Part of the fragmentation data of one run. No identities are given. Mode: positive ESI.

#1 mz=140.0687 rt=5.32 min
56.9428:13 72.9375:25 74.0968:51 90.9478:12 97.9689:3 111.9686:7 112.9670:4 113.9640:84 116.9722:9 131.9747:11 140.0687:100

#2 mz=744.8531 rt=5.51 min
52.0822:5 54.0127:4 64.9778:49 109.0833:6 158.9645:10 200.9528:100 204.9227:6 224.1687:7 226.9522:9 238.2934:7 278.9312:6 336.9281:17 431.0862:6

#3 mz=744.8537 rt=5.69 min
57.9877:5 64.9778:54 68.0064:5 76.9752:5 90.9766:8 123.1510:7 124.9991:6 173.0264:8 179.7904:7 194.1139:7 198.8351:6 200.9530:100 251.2210:6 336.9280:35 520.0407:8

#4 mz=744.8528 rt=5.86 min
51.9679:4 64.9779:50 90.9768:9 158.9645:6 165.9490:5 190.1947:5 200.9529:100 226.9524:6 251.0192:4 336.9272:20 361.4174:5 366.1425:5 478.2134:5 567.1871:5 613.1700:5 670.0156:5 690.8120:5

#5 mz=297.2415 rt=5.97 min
71.0859:7 81.0702:7 87.0442:5 90.9767:15 92.9811:5 95.0493:12 95.0856:7 95.0971:5 109.1015:6 111.1169:5 136.0161:6 163.1640:5 197.8311:5 297.2404:100

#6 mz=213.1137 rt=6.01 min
88.0759:23 97.9528:3 129.0482:5 131.1690:3 141.9859:3 145.0431:6 147.0388:3 178.0413:3 195.1317:5 197.9208:3 198.8988:3 205.1982:3 213.1139:100

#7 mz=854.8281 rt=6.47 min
64.9778:31 67.9255:7 90.9767:9 91.8867:9 124.0336:8 128.0241:7 158.9646:10 174.9533:100 200.9526:36 242.9405:14 272.2997:8 310.9281:44 378.9154:16 426.4425:8 517.4706:8 633.2726:8 726.4690:10

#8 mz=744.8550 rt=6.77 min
64.9778:66 200.8754:5 200.9527:100 215.8672:6 218.1373:6 259.8039:6 285.1876:7 329.9955:7 336.9277:20 350.6908:6 510.6557:6

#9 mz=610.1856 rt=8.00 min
61.0110:4 64.9778:3 73.0471:95 74.0467:7 75.0264:5 91.0575:80 91.8869:5 91.8894:4 92.0569:4 114.0737:4 149.0452:30 167.0558:27 221.0848:41 225.0429:5 239.0951:48 240.0957:6 268.9789:9 281.0513:15 282.0511:4 282.2794:6 283.2641:4 285.0099:73 286.0100:18 299.0623:40 300.0629:9 303.0214:3 310.3109:6 344.9771:6 355.0703:100 356.0703:35 357.0675:12 368.3014:3 373.0810:5 383.4533:3 418.9944:6 425.8642:3

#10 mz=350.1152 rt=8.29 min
227.0354:8 229.0147:4 268.0620:100 269.0659:12 270.0602:32 309.0886:44 310.0922:6 311.0867:16

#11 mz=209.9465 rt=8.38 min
64.0162:70 64.9778:100 90.9768:16 117.9597:9 146.0302:3 168.9198:4

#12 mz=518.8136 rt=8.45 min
64.9778:11 67.0687:3 86.0488:3 89.0598:5 90.9768:100 115.8426:3 117.8454:3 162.8372:4 171.0313:4 192.7794:3 218.8545:4 236.9072:17 279.2162:3 318.8716:4 358.9871:5

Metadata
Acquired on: Q Exactive
Method: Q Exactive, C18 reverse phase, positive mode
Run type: blank
Dataset: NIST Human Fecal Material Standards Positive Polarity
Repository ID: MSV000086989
